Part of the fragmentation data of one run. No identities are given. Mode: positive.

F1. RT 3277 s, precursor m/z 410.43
392.3835 | 100; 368.4195 | 55; 350.3464 | 33; 352.4237 | 29; 341.3944 | 19; 393.4267 | 18;
334.4000 | 14; 354.4051 | 11; 102.0756 | 10; 300.3612 | 9

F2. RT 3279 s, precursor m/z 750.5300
365.2842 | 100; 364.2971 | 80; 366.2668 | 47; 732.5846 | 42; 386.2847 | 40; 387.2822 | 29;
609.5172 | 21; 385.2977 | 20; 393.3710 | 10; 390.2714 | 9

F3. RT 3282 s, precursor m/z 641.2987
624.0992 | 100; 585.3805 | 57; 309.2526 | 48; 267.2595 | 42; 339.9680 | 19; 584.3866 | 12;
622.6208 | 12; 594.4729 | 6; 529.2935 | 4; 528.2295 | 3

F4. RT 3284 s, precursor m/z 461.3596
289.1522 | 100; 303.1337 | 90; 141.1273 | 82; 155.1015 | 58; 307.2092 | 49; 99.0961 | 45;
85.0812 | 43; 321.1917 | 37; 443.4799 | 28; 149.0751 | 14

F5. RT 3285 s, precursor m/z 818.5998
184.0412 | 100; 633.6382 | 38; 677.5952 | 10; 759.5591 | 9

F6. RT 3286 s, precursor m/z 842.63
184.0724 | 100; 657.5735 | 47; 311.2928 | 11; 701.5432 | 5; 656.5621 | 4; 283.2621 | 4

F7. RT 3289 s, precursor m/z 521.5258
503.5166 | 100; 151.1126 | 31; 193.1341 | 31; 485.5816 | 28; 123.0870 | 22; 137.0910 | 17;
125.1215 | 16; 165.1549 | 16; 109.0762 | 16; 179.1915 | 15

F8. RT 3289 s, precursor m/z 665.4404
371.0446 | 100; 309.2769 | 61; 497.2738 | 13; 281.2451 | 12; 553.2848 | 11; 310.2805 | 11;
184.0723 | 10; 496.2699 | 7; 307.2624 | 7; 95.0844 | 6

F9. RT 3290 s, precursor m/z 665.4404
609.4827 | 100; 371.1134 | 44; 647.7003 | 39; 648.6481 | 31; 608.5391 | 14; 553.4488 | 12;
630.7014 | 8; 607.6050 | 6; 581.5287 | 5; 281.2971 | 4

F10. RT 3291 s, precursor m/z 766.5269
184.0725 | 100; 625.5160 | 23; 339.2878 | 17

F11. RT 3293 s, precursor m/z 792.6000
651.5352 | 100; 184.0910 | 29; 607.5645 | 18; 606.5839 | 4

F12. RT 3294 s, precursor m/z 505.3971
487.4855 | 100; 449.2267 | 17; 488.3352 | 13; 469.4850 | 7; 151.1720 | 5; 486.5704 | 5;
445.4923 | 5; 447.3535 | 4; 277.2999 | 4; 365.4023 | 4

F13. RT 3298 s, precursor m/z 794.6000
184.0492 | 100; 735.5107 | 58; 653.5720 | 38; 185.0496 | 16; 611.4765 | 10; 652.6340 | 7;
186.0430 | 4; 283.2614 | 4

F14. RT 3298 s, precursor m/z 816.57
631.5897 | 100; 675.5808 | 35; 184.0788 | 17

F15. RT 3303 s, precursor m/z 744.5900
603.5578 | 100; 184.0450 | 94; 602.5847 | 14; 601.5917 | 7

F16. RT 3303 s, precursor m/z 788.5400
184.0726 | 100; 185.0761 | 17; 186.0770 | 15; 647.4976 | 12; 146.9811 | 11; 603.5312 | 8;
729.4789 | 6; 164.0077 | 6; 605.4876 | 5; 120.9655 | 4

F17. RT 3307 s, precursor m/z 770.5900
184.0706 | 100; 727.5095 | 42; 185.0390 | 26; 186.0470 | 9; 629.5223 | 8; 647.5412 | 5

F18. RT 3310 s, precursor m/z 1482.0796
747.6594 | 100; 735.6313 | 90; 748.6434 | 68; 746.5814 | 61; 734.6553 | 56; 736.6328 | 54;
766.7269 | 19; 716.5970 | 15; 1423.0897 | 13; 761.6970 | 11

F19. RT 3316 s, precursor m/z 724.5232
364.2531 | 100; 361.3098 | 29; 706.5447 | 15; 583.5031 | 3

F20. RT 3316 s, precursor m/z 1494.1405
760.6091 | 100; 734.6232 | 89; 774.6233 | 15; 748.6193 | 13; 943.6307 | 6; 1435.0789 | 5;
917.6528 | 5

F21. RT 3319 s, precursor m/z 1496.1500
761.6714 | 100; 735.6282 | 92; 762.6368 | 58; 760.6716 | 58; 734.6416 | 57; 736.6172 | 47;
775.6523 | 14; 749.6414 | 13; 1437.0989 | 9; 776.6641 | 9

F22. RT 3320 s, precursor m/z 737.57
184.0725 | 100; 185.0760 | 36; 186.0768 | 29; 187.0804 | 4; 124.9991 | 3

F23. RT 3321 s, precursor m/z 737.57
184.0625 | 100; 185.0555 | 39; 186.0611 | 27; 187.0628 | 3

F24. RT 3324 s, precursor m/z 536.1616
281.0498 | 100; 299.0603 | 69; 415.0348 | 52; 149.0441 | 45; 341.0160 | 17; 147.0649 | 15;
344.9749 | 15; 326.9643 | 14; 221.0834 | 13; 223.0626 | 11

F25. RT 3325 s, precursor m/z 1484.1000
718.5720 | 100; 766.7512 | 76; 768.6918 | 47; 716.5656 | 30; 732.7407 | 20; 735.8031 | 17;
949.7363 | 16; 750.7943 | 13; 782.8788 | 12; 736.5771 | 11

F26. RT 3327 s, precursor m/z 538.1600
417.0331 | 100; 283.0471 | 90; 281.0498 | 78; 301.0577 | 62; 149.0441 | 53; 299.0602 | 49;
282.0504 | 33; 300.0607 | 26; 505.1036 | 26; 147.0648 | 18

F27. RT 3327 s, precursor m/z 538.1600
521.0762 | 100; 505.0547 | 38; 283.0688 | 9; 281.0431 | 7; 282.0533 | 4

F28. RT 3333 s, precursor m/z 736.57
184.0725 | 100; 185.0760 | 25; 186.0768 | 11

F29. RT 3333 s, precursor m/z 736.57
184.0926 | 100; 185.0679 | 28; 186.0662 | 11

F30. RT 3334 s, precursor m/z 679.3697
323.3384 | 100; 662.3754 | 94; 322.0068 | 43; 661.5663 | 25; 305.3223 | 20; 623.4136 | 14

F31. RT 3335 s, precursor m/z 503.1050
149.0442 | 100; 281.0498 | 88; 299.0604 | 59; 415.0350 | 51; 344.9749 | 37; 326.9649 | 33;
147.0649 | 33; 221.0836 | 27; 341.0160 | 19; 359.0266 | 18

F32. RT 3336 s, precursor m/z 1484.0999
768.5576 | 100; 718.5441 | 66; 782.6760 | 13; 732.6679 | 10; 951.7228 | 9; 901.7874 | 5;
1427.0830 | 3

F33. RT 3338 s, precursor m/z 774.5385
385.2721 | 100; 184.0726 | 67; 390.2750 | 25; 198.0882 | 15; 292.2989 | 14; 185.0761 | 12;
119.0850 | 7; 93.0692 | 7; 91.0535 | 7; 131.0849 | 7

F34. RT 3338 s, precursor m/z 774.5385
390.2875 | 100; 385.2905 | 32; 756.6130 | 15; 184.0799 | 5; 633.6013 | 4

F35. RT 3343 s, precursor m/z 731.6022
184.0760 | 100; 590.6254 | 49; 713.6801 | 15; 589.6358 | 4

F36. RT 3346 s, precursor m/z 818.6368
677.5762 | 100; 633.5781 | 75; 184.0296 | 75; 760.6135 | 24; 759.5391 | 14; 632.6092 | 6;
552.3376 | 6; 631.5226 | 4; 758.6178 | 4; 800.6501 | 3

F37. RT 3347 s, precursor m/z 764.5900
184.0725 | 100; 186.0768 | 42; 185.0761 | 41; 187.0805 | 9; 124.9992 | 8

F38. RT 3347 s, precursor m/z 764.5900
184.0728 | 100; 185.0969 | 64; 579.6757 | 62; 186.1037 | 58; 383.4543 | 42; 382.4387 | 38;
187.1267 | 16; 623.7134 | 10; 721.5514 | 5; 609.7415 | 4

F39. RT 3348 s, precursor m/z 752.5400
391.2906 | 100; 365.2546 | 78; 390.3029 | 71; 734.6006 | 66; 364.2732 | 65; 392.2733 | 57;
366.2632 | 40; 611.5426 | 37; 388.3241 | 35; 389.2976 | 30

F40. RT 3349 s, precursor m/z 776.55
184.0723 | 100; 386.2754 | 81; 198.0883 | 78; 387.2791 | 66; 385.2719 | 48; 199.0909 | 22;
390.2762 | 14; 391.2798 | 12; 635.5547 | 10; 340.9794 | 8

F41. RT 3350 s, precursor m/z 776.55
391.3043 | 100; 390.3292 | 77; 635.6200 | 67; 392.2926 | 48; 758.6783 | 37; 386.3230 | 28;
387.3109 | 23; 385.3514 | 17; 591.7204 | 4; 198.0790 | 4

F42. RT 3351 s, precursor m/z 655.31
638.1701 | 100; 281.2522 | 73; 339.9857 | 23; 636.8572 | 14; 341.2806 | 6; 599.3737 | 5;
371.3279 | 4; 263.2891 | 4; 553.5883 | 4

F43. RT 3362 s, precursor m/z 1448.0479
724.5545 | 100; 946.7937 | 22; 364.2387 | 21; 583.5431 | 10; 361.2516 | 9; 706.5809 | 4

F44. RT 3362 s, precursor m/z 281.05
281.0498 | 100; 265.0186 | 16; 266.9979 | 2; 266.0189 | 1; 248.9861 | 1

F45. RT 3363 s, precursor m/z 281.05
207.0908 | 100; 206.1364 | 46; 263.2360 | 45; 150.1417 | 17; 205.2104 | 16; 151.1616 | 13;
245.2827 | 13; 265.1385 | 7; 149.0946 | 6; 221.2809 | 6

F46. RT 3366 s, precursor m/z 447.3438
289.1039 | 100; 141.1207 | 89; 307.1896 | 37; 85.1080 | 25; 99.0918 | 22; 149.0039 | 7

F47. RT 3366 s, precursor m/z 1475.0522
751.6188 | 100; 750.6256 | 99; 725.7096 | 89; 724.7136 | 65; 706.7037 | 31; 387.1911 | 29;
707.7800 | 27; 973.8640 | 24; 485.2606 | 22; 783.6101 | 20

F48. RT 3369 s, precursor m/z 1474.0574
750.5468 | 100; 724.6534 | 83; 973.0260 | 38; 390.3213 | 19; 768.7534 | 12; 706.6021 | 10;
364.3925 | 10; 749.2327 | 9; 885.6331 | 8; 946.8804 | 8

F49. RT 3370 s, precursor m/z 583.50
527.4245 | 100; 279.2621 | 74; 565.5720 | 30; 269.2011 | 15; 491.4707 | 13; 285.2223 | 13;
203.1838 | 7; 471.3685 | 7; 267.2224 | 7; 287.2719 | 5

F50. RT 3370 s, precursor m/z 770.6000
184.0425 | 100; 629.5688 | 85; 628.6133 | 11; 627.5995 | 8; 185.0377 | 7; 711.5229 | 3

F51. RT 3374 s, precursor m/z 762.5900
184.0708 | 100; 185.0525 | 28; 186.0572 | 12

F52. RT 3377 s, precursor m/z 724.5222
364.2911 | 100; 361.3260 | 28; 706.5834 | 15

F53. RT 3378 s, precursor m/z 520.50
264.2675 | 100; 282.2782 | 19; 252.2678 | 11; 520.5047 | 7; 502.4969 | 4

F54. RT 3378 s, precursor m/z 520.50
264.2996 | 100; 502.5158 | 91; 490.5326 | 15; 282.2783 | 9; 256.2921 | 4; 264.9311 | 3

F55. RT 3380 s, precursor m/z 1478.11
718.6150 | 100; 760.6207 | 67; 732.6934 | 15; 774.6414 | 12; 943.6224 | 8; 692.5662 | 8;
786.6503 | 6; 1419.2501 | 4; 744.6235 | 4

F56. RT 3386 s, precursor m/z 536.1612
281.0500 | 100; 299.0606 | 67; 415.0352 | 51; 149.0443 | 45; 147.0651 | 16; 344.9753 | 15;
341.0163 | 15; 221.0836 | 13; 326.9647 | 13; 359.0273 | 10

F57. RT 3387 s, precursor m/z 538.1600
283.0469 | 100; 417.0330 | 82; 281.0498 | 79; 149.0441 | 68; 301.0577 | 65; 299.0602 | 54;
282.0502 | 36; 300.0606 | 28; 147.0648 | 25; 343.0137 | 21

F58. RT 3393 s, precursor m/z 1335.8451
786.6848 | 100; 1318.0293 | 97; 798.5626 | 91; 628.7569 | 51; 813.0043 | 46; 1115.0594 | 43;
787.8747 | 37; 770.8160 | 31; 811.9019 | 30; 970.0392 | 30

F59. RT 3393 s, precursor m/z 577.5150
577.5163 | 100; 95.0849 | 31; 109.1006 | 25; 265.2516 | 16; 97.1006 | 16; 135.1164 | 14;
123.1163 | 14; 121.1006 | 13; 239.2360 | 11; 111.1163 | 8

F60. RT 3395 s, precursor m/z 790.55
184.0724 | 100; 185.0760 | 39; 186.0768 | 36; 187.0805 | 10

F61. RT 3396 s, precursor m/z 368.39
281.0870 | 100; 299.1166 | 21; 147.1562 | 16; 350.4187 | 14; 351.3620 | 11; 149.1606 | 7;
312.2775 | 4; 256.2471 | 3; 257.2941 | 3

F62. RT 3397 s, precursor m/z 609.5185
591.5798 | 100; 305.2750 | 91; 279.2653 | 68; 553.3436 | 68; 355.1020 | 67; 592.5414 | 53;
269.1242 | 29; 285.3176 | 27; 517.5344 | 26; 535.6190 | 17

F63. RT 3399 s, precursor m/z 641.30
283.2619 | 100; 255.2306 | 27; 311.2927 | 27; 284.2652 | 26; 529.3419 | 14; 585.4047 | 14;
312.2960 | 7; 340.0027 | 5; 256.2345 | 4

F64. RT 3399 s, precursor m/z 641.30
283.2839 | 100; 624.0912 | 90; 585.4605 | 67; 284.2406 | 35; 311.3576 | 29; 267.2473 | 25;
255.2476 | 21; 622.7665 | 14; 340.0614 | 12; 312.2826 | 9

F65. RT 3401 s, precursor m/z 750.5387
390.2813 | 100; 364.2735 | 26; 361.2853 | 23; 732.5536 | 19; 387.2885 | 12; 609.5354 | 4

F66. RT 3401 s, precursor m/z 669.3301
652.3048 | 100; 295.2647 | 87; 339.9752 | 28; 651.6591 | 22; 277.3094 | 11; 650.1844 | 3

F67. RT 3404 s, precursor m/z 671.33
654.3162 | 100; 295.3680 | 34; 342.1494 | 14; 340.0899 | 8; 341.2456 | 5; 651.9891 | 4

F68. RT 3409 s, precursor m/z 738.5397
361.2720 | 100; 378.2751 | 42; 280.2985 | 29; 203.1787 | 21; 119.0849 | 20; 389.3034 | 19;
129.0540 | 17; 133.1006 | 15; 91.0535 | 14; 121.1005 | 13

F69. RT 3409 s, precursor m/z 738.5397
378.2998 | 100; 361.2877 | 25; 720.6122 | 18; 350.2719 | 7; 390.3176 | 5; 389.3293 | 3

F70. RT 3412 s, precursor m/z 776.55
184.0725 | 100; 387.2874 | 42; 185.0760 | 22; 390.2750 | 8; 186.0770 | 7; 292.2986 | 5;
124.9992 | 3

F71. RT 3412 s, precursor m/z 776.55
390.2719 | 100; 387.2863 | 38; 758.5885 | 17; 184.0524 | 14; 416.2238 | 7; 635.4995 | 5;
364.2916 | 3; 185.0584 | 3

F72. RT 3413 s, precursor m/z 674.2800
364.3339 | 100; 656.7592 | 81; 657.5157 | 33; 655.7499 | 32; 295.3319 | 11; 392.2571 | 9;
639.5671 | 7; 390.4232 | 7; 327.1629 | 6; 638.6068 | 5

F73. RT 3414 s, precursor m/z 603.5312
95.0848 | 100; 121.1005 | 64; 109.1005 | 62; 135.1163 | 57; 97.1005 | 48; 93.0692 | 32;
107.0849 | 31; 149.1318 | 26; 111.1162 | 21; 123.1162 | 19

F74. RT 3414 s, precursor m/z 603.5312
265.2255 | 100; 321.2854 | 28; 247.2418 | 20; 529.5297 | 18; 585.5724 | 12; 135.1145 | 7;
149.1519 | 6; 547.5324 | 4; 151.1184 | 3; 165.1136 | 3

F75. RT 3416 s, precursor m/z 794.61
653.6651 | 100; 184.0922 | 16; 652.9862 | 11

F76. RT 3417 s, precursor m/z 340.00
340.0034 | 100; 276.0417 | 22; 130.9909 | 13; 196.9825 | 5; 218.9839 | 3; 121.0187 | 2;
104.0159 | 2; 216.9884 | 1; 124.0221 | 1; 263.0101 | 1

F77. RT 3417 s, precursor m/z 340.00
276.1364 | 100; 322.3418 | 23; 263.1345 | 22; 104.0399 | 20; 265.3346 | 15; 219.0699 | 13;
323.3367 | 11; 266.3189 | 8; 131.0480 | 6; 283.3071 | 6

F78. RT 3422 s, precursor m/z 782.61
184.0629 | 100; 723.5779 | 86; 641.6553 | 59; 599.6140 | 14; 627.6087 | 4; 640.8538 | 3;
739.5723 | 3

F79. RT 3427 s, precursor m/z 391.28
149.0367 | 100; 279.1558 | 85; 113.1280 | 30; 167.0389 | 21; 261.2214 | 14; 373.4000 | 11

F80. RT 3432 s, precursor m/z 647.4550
535.3314 | 100; 591.3935 | 75; 647.4564 | 16; 479.2687 | 5

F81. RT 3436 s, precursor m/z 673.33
656.2130 | 100; 297.3333 | 22; 296.2978 | 19; 654.9546 | 11; 295.3289 | 11; 342.0872 | 10;
343.0635 | 5; 278.3500 | 4

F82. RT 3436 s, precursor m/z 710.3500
266.2832 | 100; 267.2863 | 89; 283.2619 | 60; 297.2776 | 33; 184.0718 | 12; 311.2913 | 11;
199.1324 | 8; 268.2880 | 7; 264.2675 | 7; 227.1622 | 7

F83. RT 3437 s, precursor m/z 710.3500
692.6453 | 100; 297.2110 | 88; 654.5678 | 71; 691.6949 | 56; 653.5317 | 51; 693.5952 | 31;
311.3754 | 28; 652.8705 | 25; 199.1809 | 23; 454.4483 | 19

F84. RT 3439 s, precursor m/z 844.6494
184.0725 | 100; 309.2772 | 82; 281.2460 | 81; 124.9996 | 7; 659.5891 | 5; 109.1006 | 5;
95.0848 | 5; 283.2623 | 3

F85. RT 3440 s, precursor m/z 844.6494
659.6541 | 100; 309.3113 | 20; 703.6558 | 18; 281.2553 | 15; 786.7158 | 10; 184.1517 | 4;
785.6875 | 3

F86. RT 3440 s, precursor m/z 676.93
184.0725 | 100; 313.2743 | 59; 308.2933 | 31; 621.4182 | 20; 658.6156 | 19; 283.2617 | 16;
276.8604 | 14; 586.3081 | 13; 106.8728 | 13; 339.9109 | 13

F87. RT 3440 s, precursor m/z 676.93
621.4903 | 100; 658.6725 | 85; 364.2360 | 63; 659.6916 | 44; 660.5557 | 14; 313.3344 | 13;
593.5020 | 13; 565.4321 | 12; 184.1874 | 12; 369.4371 | 11

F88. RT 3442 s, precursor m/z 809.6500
184.0684 | 100; 750.6475 | 25; 749.6443 | 23; 791.7595 | 12; 625.5936 | 5; 626.7015 | 4;
185.0833 | 3

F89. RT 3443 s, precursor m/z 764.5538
378.2562 | 100; 387.2737 | 45; 404.2899 | 44; 746.5637 | 24; 623.5352 | 15; 184.0565 | 13;
579.5511 | 10; 361.2513 | 9; 376.3269 | 4

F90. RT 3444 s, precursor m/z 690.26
633.4598 | 100; 549.6601 | 86; 634.5983 | 74; 672.7806 | 55; 671.7226 | 32; 184.0524 | 28;
377.1538 | 17; 673.6279 | 15; 577.5787 | 11; 364.2380 | 10

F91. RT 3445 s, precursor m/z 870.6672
685.6862 | 100; 729.6965 | 34; 812.7356 | 26; 184.0645 | 25; 852.9642 | 9; 684.7687 | 5;
311.3316 | 4; 683.7498 | 4; 853.8983 | 3; 811.7175 | 3

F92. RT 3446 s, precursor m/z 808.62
749.6010 | 100; 184.0502 | 73; 625.6219 | 16; 667.6531 | 10; 750.6581 | 5

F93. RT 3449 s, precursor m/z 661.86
605.4413 | 100; 606.4602 | 37; 643.7214 | 29; 644.7469 | 8; 549.3666 | 8; 645.6945 | 5;
283.2938 | 4; 550.4122 | 4; 255.2775 | 4; 625.7469 | 3

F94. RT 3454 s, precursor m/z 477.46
459.4546 | 100; 393.3910 | 19; 337.3351 | 15; 379.3356 | 15; 351.3466 | 14; 323.3528 | 13;
365.3550 | 12; 309.3041 | 12; 407.4074 | 12; 281.2743 | 11

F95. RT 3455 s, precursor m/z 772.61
184.0393 | 100; 631.5993 | 27; 185.0433 | 23; 729.5129 | 15; 186.0437 | 6; 630.6641 | 4;
629.6374 | 3

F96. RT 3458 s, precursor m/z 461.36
289.1053 | 100; 303.1364 | 85; 141.0741 | 79; 155.1480 | 78; 443.4371 | 72; 99.0945 | 46;
85.1146 | 40; 307.1995 | 40; 321.1521 | 33; 149.0695 | 18

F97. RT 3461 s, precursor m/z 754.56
365.3121 | 100; 364.3384 | 83; 390.3311 | 53; 391.3063 | 48; 366.2841 | 45; 736.6383 | 40;
613.6121 | 36; 389.3520 | 22; 392.2796 | 10; 735.6837 | 5

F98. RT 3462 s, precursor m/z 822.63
184.0523 | 100; 763.5696 | 49; 681.6105 | 27; 639.5306 | 10; 185.0126 | 4; 680.6541 | 4;
283.2262 | 3

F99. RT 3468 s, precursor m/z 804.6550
184.0725 | 100; 185.0762 | 26; 186.0767 | 24; 619.5633 | 10; 187.0802 | 6; 124.9990 | 4;
109.1006 | 3

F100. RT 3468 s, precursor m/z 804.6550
619.6422 | 100; 663.6249 | 52; 746.6937 | 37; 184.0863 | 11; 786.6963 | 10; 787.7896 | 9;
745.5748 | 9; 605.6727 | 7; 390.3803 | 7; 391.3891 | 5

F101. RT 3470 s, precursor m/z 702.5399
390.2596 | 100; 364.2556 | 76; 684.5682 | 25; 339.3129 | 20; 313.2757 | 17

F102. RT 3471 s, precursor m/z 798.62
184.0752 | 100; 755.5837 | 18; 185.0656 | 16; 738.5978 | 8; 739.5802 | 6; 657.6026 | 4;
186.0577 | 4

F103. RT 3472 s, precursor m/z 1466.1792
746.6753 | 100; 720.6744 | 93; 760.6680 | 15; 734.6755 | 14; 929.7344 | 8; 903.6838 | 7;
1407.1818 | 6; 721.6651 | 4

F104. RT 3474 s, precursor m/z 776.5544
184.0724 | 100; 385.2717 | 57; 185.0759 | 21; 392.2902 | 13; 387.2871 | 11; 294.3139 | 9;
186.0768 | 7; 119.0848 | 5; 91.0534 | 5; 93.0691 | 4

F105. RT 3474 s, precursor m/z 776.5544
392.3264 | 100; 385.3054 | 33; 758.6859 | 17; 390.3484 | 12; 184.1025 | 8; 635.5934 | 4;
387.3430 | 4; 392.9427 | 3

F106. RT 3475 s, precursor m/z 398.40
338.3763 | 100

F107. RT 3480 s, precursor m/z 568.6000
550.6525 | 100; 551.6213 | 63; 312.3570 | 13; 296.3634 | 11; 533.6121 | 8; 532.5955 | 7;
512.2812 | 6; 549.7034 | 6

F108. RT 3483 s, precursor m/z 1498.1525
749.8130 | 100; 748.7811 | 84; 750.6913 | 61; 751.7925 | 49; 775.8757 | 40; 629.7299 | 35;
723.8102 | 35; 753.7052 | 34; 774.4650 | 33; 777.8595 | 33

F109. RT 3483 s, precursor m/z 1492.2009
746.6862 | 100; 747.6550 | 91; 761.6959 | 14; 760.7203 | 13; 930.7787 | 8; 929.8308 | 8;
1434.2167 | 4

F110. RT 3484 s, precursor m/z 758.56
184.0726 | 100; 617.5478 | 33; 294.3143 | 26; 124.9993 | 3; 95.0849 | 3

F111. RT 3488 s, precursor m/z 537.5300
281.3385 | 100; 299.3174 | 32; 282.2549 | 17; 519.5769 | 15; 309.3636 | 7; 253.2978 | 7;
520.2660 | 4

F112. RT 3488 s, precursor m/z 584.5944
584.5956 | 100; 296.3300 | 65; 482.4910 | 38; 496.5071 | 37; 468.4757 | 36; 454.4599 | 33;
510.5224 | 32; 524.5377 | 30; 566.5854 | 30; 538.5532 | 24

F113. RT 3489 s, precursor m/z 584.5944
566.6104 | 100; 296.3117 | 39; 482.5209 | 18; 496.4981 | 18; 468.4726 | 17; 454.4478 | 16;
510.5263 | 16; 524.5653 | 15; 538.5569 | 11; 440.4427 | 11

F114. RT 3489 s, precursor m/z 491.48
491.4782 | 100; 123.1163 | 81; 109.1006 | 81; 113.0591 | 78; 137.1320 | 74; 155.1062 | 58;
151.1475 | 56; 95.0849 | 45; 137.0957 | 35; 473.4704 | 34

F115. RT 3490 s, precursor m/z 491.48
473.5363 | 100; 474.4798 | 29; 393.4322 | 27; 309.3041 | 23; 281.2296 | 22; 323.2956 | 22;
365.3638 | 21; 253.2475 | 19; 295.2836 | 19; 337.3188 | 19

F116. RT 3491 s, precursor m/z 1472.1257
629.6799 | 100; 721.6753 | 37; 1454.2083 | 36; 770.5004 | 31; 847.7588 | 25; 1428.1152 | 25;
309.2216 | 24; 800.5859 | 22; 723.8318 | 21; 698.1067 | 20

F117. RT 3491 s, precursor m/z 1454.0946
184.0725 | 100; 389.3032 | 36; 339.2861 | 14; 390.3056 | 13; 313.2710 | 13; 364.2598 | 12;
185.0757 | 7; 279.2646 | 7; 533.5012 | 5; 694.8065 | 4

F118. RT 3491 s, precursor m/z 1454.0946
752.6947 | 100; 753.6483 | 98; 364.2749 | 41; 702.6193 | 35; 703.7290 | 29; 389.3014 | 24;
390.2956 | 22; 925.9624 | 15; 365.2948 | 12; 611.6484 | 12

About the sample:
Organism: Homo sapiens
Instrument: LTQ Orbitrap Velos
Sample: time: 0 h; extract: MPLEx chloroform phase (lipids); treatment: mock infection; method: lipidomics, positive mode, HSS T3 column, LTQ Orbitrap Velos; material: primary human microvascular endothelial cells
Title: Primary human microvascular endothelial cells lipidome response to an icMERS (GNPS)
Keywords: omics, lipidomics, MERS-CoV
